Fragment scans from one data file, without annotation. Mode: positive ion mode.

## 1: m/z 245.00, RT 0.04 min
85.97 41 / 111.88 63 / 120.01 94 / 129.03 83 / 129.90 51 / 146.89 507 / 147.98 41 / 180.96 313 / 198.13 43 / 200.05 61 / 216.07 48 / 217.04 859 / 226.00 418 / 226.97 1000 / 227.97 197

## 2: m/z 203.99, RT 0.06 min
69.93 78 / 85.98 54 / 112.93 302 / 132.10 49 / 142.98 799 / 143.91 59 / 157.04 66 / 159.96 58 / 161.06 54 / 162.05 51 / 174.95 83 / 176.08 65 / 185.00 1000 / 185.91 383 / 187.00 47

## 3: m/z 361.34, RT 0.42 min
213.05 44 / 229.16 92 / 231.18 70 / 240.24 53 / 244.90 1000 / 246.00 220 / 247.00 60 / 249.12 134 / 302.20 40 / 316.17 59 / 330.26 43 / 342.05 107 / 343.14 165 / 344.15 146

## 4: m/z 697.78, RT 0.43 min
360.35 93 / 517.41 63 / 551.44 139 / 568.36 187 / 577.40 63 / 581.32 117 / 583.32 65 / 597.36 240 / 598.35 125 / 633.52 61 / 651.34 148 / 652.31 434 / 653.39 319 / 654.37 125 / 655.49 89 / 661.26 61 / 662.53 74 / 676.51 68 / 678.33 531 / 679.29 1000 / 680.25 739 / 681.22 217

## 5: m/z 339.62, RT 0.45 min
170.01 74 / 180.07 45 / 195.15 51 / 209.99 89 / 225.08 56 / 226.11 66 / 227.04 71 / 240.12 46 / 241.15 73 / 242.20 53 / 249.21 49 / 250.18 48 / 251.12 57 / 295.20 77 / 296.11 65 / 303.35 341 / 320.29 88 / 321.22 1000 / 322.19 573 / 323.22 134

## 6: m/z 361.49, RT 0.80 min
213.10 72 / 229.20 49 / 231.10 146 / 232.19 64 / 245.05 1000 / 245.95 256 / 248.19 46 / 248.99 74 / 263.24 89 / 270.90 50 / 316.97 57 / 330.16 68 / 342.12 136 / 342.97 427 / 344.11 312 / 347.53 43

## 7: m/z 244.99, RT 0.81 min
85.96 53 / 111.96 74 / 120.02 97 / 129.07 92 / 129.97 48 / 146.98 615 / 148.02 67 / 181.12 255 / 184.98 48 / 217.02 695 / 226.03 465 / 227.04 1000 / 228.08 184

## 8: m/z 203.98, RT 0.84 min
69.82 205 / 73.84 83 / 85.93 169 / 112.82 506 / 115.97 90 / 121.09 62 / 128.96 71 / 130.03 47 / 132.07 81 / 142.96 911 / 144.00 251 / 156.86 202 / 159.10 105 / 160.91 132 / 162.02 204 / 173.13 92 / 175.02 160 / 175.97 125 / 177.04 64 / 184.90 1000 / 186.03 790 / 187.08 108

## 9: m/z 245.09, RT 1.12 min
86.02 62 / 111.97 81 / 119.90 126 / 129.02 93 / 130.02 50 / 146.89 523 / 147.98 95 / 181.02 325 / 185.02 45 / 198.12 43 / 199.08 51 / 200.11 62 / 216.09 59 / 217.03 653 / 218.08 54 / 225.99 475 / 226.98 1000 / 228.00 184 / 229.13 40

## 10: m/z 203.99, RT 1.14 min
69.95 183 / 85.96 113 / 112.87 395 / 129.03 60 / 132.01 110 / 142.86 913 / 143.99 161 / 157.05 66 / 158.05 111 / 160.02 75 / 161.01 117 / 161.96 95 / 175.03 208 / 175.90 169 / 184.93 1000 / 186.07 453 / 187.07 151 / 188.05 43

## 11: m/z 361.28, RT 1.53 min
229.08 62 / 231.07 43 / 240.21 46 / 244.99 1000 / 246.14 75 / 263.20 44 / 342.22 125 / 343.17 122 / 344.21 52

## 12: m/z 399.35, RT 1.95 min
219.06 126 / 229.15 196 / 250.18 170 / 267.12 109 / 268.10 78 / 269.08 77 / 270.03 1000 / 271.09 280 / 283.18 79 / 284.17 113 / 285.11 116 / 286.24 86 / 298.08 71 / 301.15 111 / 303.23 77 / 354.23 119 / 354.95 222 / 356.22 90 / 380.09 620 / 381.12 600 / 382.23 439 / 389.96 71

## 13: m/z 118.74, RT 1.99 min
57.80 189 / 58.83 120 / 71.83 1000 / 72.80 45 / 90.91 140

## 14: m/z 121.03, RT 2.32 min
73.85 250 / 78.91 59 / 91.91 46 / 92.87 1000 / 93.96 110 / 101.83 283 / 102.99 341

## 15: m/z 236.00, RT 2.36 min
69.87 76 / 109.98 475 / 137.90 131 / 162.03 542 / 163.08 68 / 165.93 1000 / 166.96 85 / 190.00 208 / 191.09 62 / 207.03 679 / 208.14 93 / 217.04 189 / 218.01 94

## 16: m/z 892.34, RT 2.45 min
776.43 99 / 811.50 66 / 826.59 77 / 838.31 90 / 856.17 67 / 873.32 1000 / 874.33 990 / 875.30 431

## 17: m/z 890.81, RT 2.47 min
627.22 224 / 628.27 48 / 698.41 74 / 774.36 104 / 775.28 106 / 830.68 68 / 838.36 41 / 845.26 180 / 857.18 112 / 858.27 41 / 867.18 41 / 871.41 633 / 872.33 1000 / 873.33 865

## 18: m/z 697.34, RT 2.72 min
360.32 280 / 453.39 140 / 549.50 92 / 550.35 112 / 551.38 73 / 568.36 90 / 577.25 113 / 581.24 86 / 582.32 76 / 597.41 170 / 598.37 97 / 633.44 47 / 651.27 54 / 652.34 358 / 653.31 186 / 654.26 62 / 655.45 210 / 661.37 51 / 678.25 623 / 679.22 1000 / 680.30 572 / 681.42 155

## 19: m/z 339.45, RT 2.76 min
170.08 41 / 198.17 44 / 212.14 46 / 226.22 73 / 240.24 46 / 241.12 56 / 254.28 54 / 268.30 45 / 282.23 41 / 303.26 415 / 304.37 104 / 320.22 81 / 321.20 1000 / 322.17 263

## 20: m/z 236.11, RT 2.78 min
69.92 67 / 109.94 422 / 137.98 110 / 162.01 539 / 163.02 61 / 165.94 1000 / 167.03 96 / 189.98 211 / 191.04 75 / 207.00 632 / 208.01 64 / 217.02 199 / 218.04 120

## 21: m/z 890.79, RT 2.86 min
627.48 521 / 647.41 97 / 661.23 100 / 702.41 116 / 771.36 50 / 791.42 161 / 806.37 175 / 834.27 44 / 843.45 43 / 845.45 200 / 847.55 53 / 853.41 105 / 860.00 47 / 861.68 90 / 868.14 232 / 871.35 789 / 871.88 464 / 872.47 1000 / 873.38 657 / 874.40 111 / 876.41 98

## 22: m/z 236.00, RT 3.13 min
69.89 67 / 109.95 458 / 137.86 133 / 162.00 545 / 163.10 56 / 165.90 1000 / 166.93 92 / 189.96 185 / 191.01 75 / 207.01 626 / 208.07 79 / 216.96 217 / 218.01 116

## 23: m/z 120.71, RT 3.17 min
73.82 220 / 78.96 52 / 92.86 1000 / 93.93 43 / 101.92 270 / 102.83 330

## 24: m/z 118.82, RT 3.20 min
57.82 216 / 58.94 169 / 71.83 1000 / 72.90 48 / 90.87 205

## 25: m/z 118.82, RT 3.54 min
57.94 192 / 58.88 153 / 71.83 1000 / 90.91 218

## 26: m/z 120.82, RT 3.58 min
73.79 248 / 78.84 41 / 92.93 1000 / 93.97 65 / 101.97 205 / 102.93 304 / 104.98 49

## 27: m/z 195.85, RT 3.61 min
98.02 69 / 124.94 133 / 152.89 63 / 167.02 1000 / 168.00 121

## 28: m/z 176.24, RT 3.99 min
59.84 456 / 115.92 344 / 129.93 225 / 157.03 1000 / 157.93 744 / 158.91 108

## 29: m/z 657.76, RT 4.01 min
336.13 72 / 449.33 64 / 538.29 64 / 556.28 1000 / 557.24 301 / 595.32 513 / 596.30 203 / 613.33 235 / 614.28 77 / 638.21 49 / 639.25 705 / 640.30 244

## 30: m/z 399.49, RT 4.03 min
195.19 65 / 203.01 85 / 219.11 87 / 229.17 168 / 250.16 74 / 251.20 50 / 268.17 57 / 270.07 1000 / 271.05 227 / 283.13 95 / 284.18 153 / 285.15 93 / 286.21 69 / 293.23 49 / 301.15 88 / 303.14 50 / 354.90 144 / 356.24 57 / 380.22 392 / 381.18 512 / 382.21 331 / 383.17 90

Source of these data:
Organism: Streptomyces griseus
Mass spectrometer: LTQ FT
Study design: Streptomyces griseus colonies grown on agar were analysed by nanoDESI mass spectrometry. The study tested how an actinobacterial signaling metabolite affects the colony metabolome compared with an untreated control, at two time points.
Preparation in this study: Colonies on agar sampled directly by nanoDESI-MS on an LTQ FT instrument.
Run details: treatment: untreated control; material: colony on agar; time: day 3; method: nanoDESI-MS, LTQ FT; extract: non-polar
Title: Streptomyces griseus vs. bacterial signaling metabolite
